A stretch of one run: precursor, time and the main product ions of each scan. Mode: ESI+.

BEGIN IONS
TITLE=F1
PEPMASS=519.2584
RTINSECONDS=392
519.259 100
123.091 20
444.378 19
517.468 13
184.868 12
104.964 7
446.389 6
445.388 6
82.043 5
186.975 4
447.394 4
163.012 4
128.930 4
214.947 4
517.387 3
517.328 3
END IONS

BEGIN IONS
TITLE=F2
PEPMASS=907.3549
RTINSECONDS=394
907.354 100
515.191 1
END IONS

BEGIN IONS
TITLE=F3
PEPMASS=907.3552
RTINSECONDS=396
907.356 100
515.193 1
END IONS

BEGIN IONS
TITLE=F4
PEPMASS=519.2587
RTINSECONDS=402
519.258 100
123.089 12
184.869 9
444.378 8
517.465 8
446.394 6
447.399 4
124.096 4
517.374 3
104.964 3
185.870 2
214.952 2
445.382 2
380.342 2
END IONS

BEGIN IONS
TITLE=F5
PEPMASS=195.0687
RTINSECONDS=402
138.042 100
195.068 28
110.043 27
123.017 17
83.029 7
109.011 6
139.044 3
END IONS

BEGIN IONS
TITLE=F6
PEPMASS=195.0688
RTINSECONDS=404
138.042 100
195.069 27
110.044 27
123.017 15
83.029 8
139.046 4
109.012 4
END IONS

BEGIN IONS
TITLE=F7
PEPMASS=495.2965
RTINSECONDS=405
495.295 100
184.869 12
128.930 7
104.965 6
413.259 5
363.162 5
441.207 4
END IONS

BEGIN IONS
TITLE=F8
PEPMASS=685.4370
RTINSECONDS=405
685.438 100
519.254 2
228.968 2
184.866 2
104.963 1
176.045 1
520.264 1
186.979 1
214.947 1
240.962 1
176.990 1
521.263 1
324.835 1
174.929 1
END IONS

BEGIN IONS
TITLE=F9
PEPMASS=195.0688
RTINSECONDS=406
138.042 100
195.068 32
110.044 31
123.017 15
83.029 10
139.046 5
109.013 4
END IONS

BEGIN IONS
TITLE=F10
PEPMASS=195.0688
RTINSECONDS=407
138.041 100
110.044 28
195.068 28
123.017 16
83.028 7
109.012 5
139.045 4
END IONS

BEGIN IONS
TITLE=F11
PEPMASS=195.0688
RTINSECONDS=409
138.042 100
195.068 28
110.043 22
123.016 14
83.029 7
END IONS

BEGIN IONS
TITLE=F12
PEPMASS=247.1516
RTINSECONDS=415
124.061 100
148.063 27
165.092 14
107.032 10
83.029 4
189.091 4
80.918 4
END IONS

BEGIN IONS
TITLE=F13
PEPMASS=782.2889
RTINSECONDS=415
782.291 100
438.283 6
493.325 5
415.931 5
215.126 5
228.965 5
780.404 4
474.308 4
254.967 4
128.926 4
779.570 4
721.481 4
757.522 4
195.069 4
209.933 3
214.952 3
779.524 3
551.698 3
779.277 3
779.484 3
473.981 3
597.484 3
END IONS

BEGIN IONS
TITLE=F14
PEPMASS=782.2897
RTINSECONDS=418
782.291 100
473.973 8
228.968 8
409.262 5
779.715 5
641.437 5
729.013 4
350.927 4
415.928 4
724.534 4
554.366 4
215.126 4
467.311 4
254.968 4
513.194 3
184.871 3
435.276 3
525.870 3
200.929 3
699.469 3
758.029 3
780.553 3
END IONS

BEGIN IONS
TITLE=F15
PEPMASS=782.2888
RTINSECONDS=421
782.288 100
612.415 5
409.259 5
724.540 5
757.516 5
351.222 4
768.025 3
512.670 3
525.842 3
554.883 3
729.001 3
496.317 3
779.033 3
240.955 3
641.432 3
780.113 3
670.458 3
779.519 3
525.351 3
583.384 3
435.292 3
377.229 3
END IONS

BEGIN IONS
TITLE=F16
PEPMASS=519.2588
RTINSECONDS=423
519.258 100
184.869 11
123.091 10
104.966 8
446.387 6
444.378 5
172.957 4
517.464 4
517.375 4
176.046 3
166.986 2
371.157 2
301.198 2
128.929 2
447.402 2
END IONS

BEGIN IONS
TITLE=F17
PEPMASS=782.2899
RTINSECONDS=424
782.288 100
409.263 5
467.310 4
454.965 3
415.931 3
724.537 3
779.528 3
438.279 3
699.480 3
554.870 3
779.905 3
214.956 3
429.276 3
729.008 3
186.103 3
435.285 3
641.440 3
408.257 3
612.407 2
584.058 2
779.043 2
670.459 2
END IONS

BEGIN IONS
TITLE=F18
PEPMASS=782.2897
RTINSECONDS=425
782.288 100
493.326 5
454.965 4
377.240 3
467.302 3
435.286 3
583.390 3
612.911 3
525.849 3
525.349 3
612.417 3
769.741 3
554.385 3
641.424 2
779.716 2
186.975 2
496.332 2
728.498 2
780.129 2
438.276 2
176.046 2
380.239 2
END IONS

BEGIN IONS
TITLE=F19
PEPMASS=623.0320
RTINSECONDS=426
540.004 100
623.033 65
477.985 33
558.014 28
455.982 26
393.964 25
475.989 24
413.971 15
415.965 14
331.943 14
351.949 10
541.011 9
289.931 8
290.916 7
184.870 6
311.934 6
287.937 6
125.966 6
269.920 6
391.964 5
395.959 5
329.947 5
END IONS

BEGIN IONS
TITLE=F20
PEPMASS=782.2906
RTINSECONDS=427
782.289 100
254.968 4
779.924 4
670.958 4
554.869 3
779.525 3
214.949 3
525.856 3
642.435 3
184.868 3
351.213 3
769.710 2
104.965 2
699.468 2
228.969 2
779.717 2
512.676 2
493.659 2
746.715 2
779.310 2
380.238 2
780.656 2
END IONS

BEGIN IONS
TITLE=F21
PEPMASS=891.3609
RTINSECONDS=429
891.360 100
415.138 6
499.213 1
416.149 1
587.541 1
104.963 1
214.949 1
228.969 1
888.612 1
859.093 1
162.969 1
240.953 1
172.959 1
END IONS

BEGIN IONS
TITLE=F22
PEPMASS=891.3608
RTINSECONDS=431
891.361 100
415.136 6
230.922 2
888.366 2
172.957 2
782.798 2
499.207 1
811.298 1
587.557 1
END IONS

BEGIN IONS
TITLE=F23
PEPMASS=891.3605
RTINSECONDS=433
891.360 100
415.134 5
228.966 4
519.258 3
888.608 3
172.959 3
855.078 3
214.952 3
587.543 2
845.093 2
158.944 2
796.800 2
184.869 2
254.968 2
324.842 2
END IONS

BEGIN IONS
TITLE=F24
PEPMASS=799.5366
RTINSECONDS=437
796.799 100
797.052 91
797.299 62
782.541 58
796.551 57
782.290 53
782.040 37
797.553 32
782.790 31
783.041 18
797.806 17
796.047 5
796.292 4
797.158 4
797.930 4
254.966 4
783.545 3
796.942 3
228.968 3
END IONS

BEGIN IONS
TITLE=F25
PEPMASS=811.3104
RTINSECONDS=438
811.310 100
796.806 74
808.061 69
797.058 60
807.806 50
807.558 50
796.547 50
808.312 43
797.300 37
797.553 28
782.542 22
782.297 22
782.788 22
808.553 18
793.294 18
793.558 15
782.034 13
473.974 11
808.811 10
254.970 9
435.273 9
793.782 9
END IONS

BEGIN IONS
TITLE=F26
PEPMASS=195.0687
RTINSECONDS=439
138.042 100
195.069 28
110.043 23
123.018 12
83.028 4
END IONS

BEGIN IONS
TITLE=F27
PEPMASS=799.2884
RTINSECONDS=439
796.798 100
797.050 86
797.303 62
782.291 60
796.547 60
782.539 58
782.792 46
782.041 38
797.550 32
783.042 23
783.291 11
796.291 7
783.549 7
796.361 4
493.653 3
END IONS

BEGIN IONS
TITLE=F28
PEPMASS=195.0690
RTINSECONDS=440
138.042 100
195.069 22
110.044 17
123.017 14
END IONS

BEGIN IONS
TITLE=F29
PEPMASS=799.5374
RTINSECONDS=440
796.800 100
797.050 85
782.541 65
796.551 65
782.291 59
797.303 59
782.040 42
797.555 36
782.796 35
783.042 28
797.800 15
783.289 10
254.969 7
795.956 4
783.552 4
554.373 4
796.728 4
796.269 3
767.768 3
796.973 3
END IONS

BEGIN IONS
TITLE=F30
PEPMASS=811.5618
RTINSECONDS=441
811.562 100
796.801 78
797.304 71
797.055 64
808.309 62
808.059 59
796.550 49
807.812 41
808.559 37
782.041 35
797.557 34
782.286 31
782.535 28
782.789 21
797.799 16
254.969 16
807.564 14
793.300 14
809.567 12
809.442 11
793.553 11
793.795 10
END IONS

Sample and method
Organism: Paenibacillus
Instrument: impact HD
Preparation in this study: Culture extracts by C18 SPE eluted with methanol; UltiMate 3000 UPLC, Kinetex C18 column (50x2.1 mm), Bruker maXis Impact Q-TOF, ESI positive mode.
This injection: medium: Nutrient Broth; time: 48 h; treatment: coffee extract; material: bacterial culture extract
Project: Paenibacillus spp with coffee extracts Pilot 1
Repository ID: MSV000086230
